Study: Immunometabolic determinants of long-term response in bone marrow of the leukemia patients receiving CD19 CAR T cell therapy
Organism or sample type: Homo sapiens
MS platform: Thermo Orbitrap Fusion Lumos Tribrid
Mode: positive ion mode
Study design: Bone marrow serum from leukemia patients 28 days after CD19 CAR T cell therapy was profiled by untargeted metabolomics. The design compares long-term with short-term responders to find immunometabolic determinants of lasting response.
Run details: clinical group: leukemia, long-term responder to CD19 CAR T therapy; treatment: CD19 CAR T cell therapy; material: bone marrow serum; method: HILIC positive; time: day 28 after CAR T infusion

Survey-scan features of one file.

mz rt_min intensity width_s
141.0659 5.52 2.2e5 6
97.0396 5.52 2.1e5 5
145.0760 5.52 1.9e5 13
125.0709 5.52 1.8e5 16
136.0618 5.52 1.8e5 24
253.1912 5.52 1.7e5 14
165.1386 5.52 1.6e5 17
162.0662 5.52 1.6e5 13
83.0603 5.53 1.1e6 4
337.2738 5.53 7.2e5 2
94.1356 5.53 3.7e5 4
88.0505 5.53 3.0e5 13
177.1387 5.53 3.0e5 15
196.1444 5.53 2.8e5 16
87.0917 5.53 2.7e5 14
480.3448 5.53 2.5e5 2
115.1230 5.53 2.2e5 9
172.0870 5.53 2.1e5 3
261.0675 5.53 2.0e5 5
230.1400 5.53 1.8e5 5
187.0978 5.53 1.7e5 8
435.2196 5.53 1.6e5 16
189.1135 5.53 1.5e5 6
247.1442 5.54 1.5e6 7
313.2738 5.54 1.2e6 2
528.3071 5.54 8.9e5 3
156.1131 5.54 8.1e5 14
242.2228 5.54 5.8e5 5
188.0706 5.54 5.5e5 5
298.1148 5.54 3.4e5 4
166.0723 5.54 3.1e5 3
82.0525 5.54 3.0e5 9
288.2534 5.54 2.8e5 14
229.0038 5.54 2.5e5 16
146.9803 5.54 2.1e5 17
112.0756 5.54 1.8e5 15
178.1227 5.54 1.8e5 11
356.1679 5.54 1.6e5 5
721.5064 5.54 1.5e5 9
158.1539 5.55 1.5e6 4
